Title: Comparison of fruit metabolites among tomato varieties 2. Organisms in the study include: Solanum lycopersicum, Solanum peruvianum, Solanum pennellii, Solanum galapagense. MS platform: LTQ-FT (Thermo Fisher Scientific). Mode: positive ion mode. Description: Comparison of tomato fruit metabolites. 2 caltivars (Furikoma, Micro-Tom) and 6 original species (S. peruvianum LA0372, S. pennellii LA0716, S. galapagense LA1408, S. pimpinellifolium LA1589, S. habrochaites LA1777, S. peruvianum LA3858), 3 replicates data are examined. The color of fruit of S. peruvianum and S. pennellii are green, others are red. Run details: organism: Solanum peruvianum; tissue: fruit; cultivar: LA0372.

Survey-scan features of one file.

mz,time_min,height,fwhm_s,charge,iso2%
553.936,6.10,1.6e4,12,-,-
610.263,6.10,1.3e4,34,-,-
612.294,6.10,1.2e4,9,-,-
223.422,6.17,1.5e4,15,-,-
361.134,6.20,4.4e4,7,-,-
385.171,6.20,3.0e4,11,-,-
487.159,6.23,3.5e4,12,-,-
325.102,6.23,3.2e4,11,-,-
307.102,6.23,2.8e4,12,-,-
829.283,6.23,2.8e4,15,-,-
812.276,6.23,2.5e4,7,-,-
363.069,6.23,2.4e4,7,-,-
325.125,6.23,2.0e4,9,-,-
384.150,6.26,2.5e4,12,-,-
378.031,6.26,1.8e4,13,-,-
376.034,6.26,1.7e4,11,-,-
249.206,6.29,4.9e4,11,-,-
222.097,6.29,2.8e4,9,-,-
342.140,6.29,2.6e4,8,-,-
315.128,6.29,2.3e4,7,-,-
325.089,6.29,1.0e4,10,-,-
885.249,6.31,2.3e4,11,-,-
380.032,6.34,6.1e4,10,-,-
377.041,6.34,4.2e4,13,-,-
219.027,6.34,3.6e4,10,-,-
191.103,6.34,3.3e4,7,-,-
476.160,6.37,5.8e4,13,-,-
279.048,6.37,2.3e4,10,-,-
379.038,6.40,3.6e4,20,-,-
441.100,6.40,3.3e4,6,-,-
446.186,6.40,2.4e4,6,-,-
818.277,6.40,2.3e4,6,-,-
378.039,6.40,1.3e4,13,-,-
1065.310,6.42,4.1e4,8,1,-
783.215,6.42,4.0e4,6,-,-
207.159,6.42,1.3e4,17,-,-
506.180,6.45,2.0e4,14,-,-
198.185,6.45,1.5e4,21,-,-
172.170,6.45,1.1e4,13,-,-
308.001,6.45,9.5e3,7,-,-
249.206,6.48,5.8e4,19,-,-
251.076,6.48,2.8e4,13,-,-
1027.327,6.48,2.6e4,11,-,-
195.088,6.48,2.4e4,13,-,-
1108.383,6.48,1.9e4,11,-,-
1369.412,6.48,1.5e4,11,-,-
523.186,6.51,6.7e4,16,-,-
847.291,6.51,6.5e4,14,1,-
458.186,6.51,5.3e4,7,-,-
361.134,6.51,5.0e4,14,-,-
1189.409,6.51,3.2e4,13,1,-
512.197,6.54,5.6e4,9,-,-
1369.974,6.54,2.6e4,11,2,-
1027.857,6.54,2.5e4,11,-,-
1009.344,6.54,2.3e4,7,-,-
667.216,6.54,1.3e4,21,-,-
1198.411,6.57,5.3e4,11,2,-
504.192,6.57,4.9e4,7,-,-
1117.387,6.57,3.1e4,11,2,-
361.153,6.57,2.5e4,39,-,-
382.083,6.57,2.4e4,18,-,-
204.087,6.60,5.5e4,30,-,-
222.097,6.63,6.5e4,9,-,-
1044.380,6.63,4.7e4,11,-,-
1065.310,6.63,3.2e4,11,-,-
383.077,6.63,1.2e4,21,-,-
783.215,6.66,2.9e4,7,-,-
702.251,6.66,1.1e4,9,-,-
593.192,6.69,5.8e4,11,-,-
431.139,6.69,3.7e4,9,-,-
379.038,6.69,3.6e4,13,-,-
263.016,6.69,3.4e4,7,-,-
441.100,6.69,1.6e4,18,-,-
294.264,6.72,3.2e4,16,-,-
864.321,6.72,3.1e4,9,-,-
885.248,6.72,1.4e4,11,-,-
242.087,6.75,6.1e4,7,-,-
225.060,6.75,5.8e4,7,-,-
295.102,6.75,2.4e4,13,-,-
376.042,6.75,1.8e4,7,-,-
522.195,6.75,1.5e4,9,-,-
250.209,6.75,1.0e4,22,-,-
384.150,6.78,2.5e4,20,-,-
163.060,6.78,2.4e4,10,-,-
981.474,6.78,1.5e4,14,-,-
1119.727,6.78,1.0e4,13,-,-
270.118,6.81,2.5e4,9,-,-
540.612,6.81,1.5e4,11,-,-
207.050,6.81,1.5e4,9,-,-
207.159,6.81,1.3e4,18,-,-
242.087,6.84,6.7e4,11,-,-
225.061,6.84,5.4e4,7,-,-
325.043,6.92,4.2e4,6,-,-
337.113,6.95,6.4e4,5,-,-
476.175,6.95,5.2e4,5,-,-
324.129,6.95,4.8e4,6,-,-
366.284,6.97,4.7e4,6,-,-
256.129,6.97,4.2e4,8,-,-
195.113,6.97,4.2e4,11,-,-
342.139,6.97,3.3e4,8,-,-
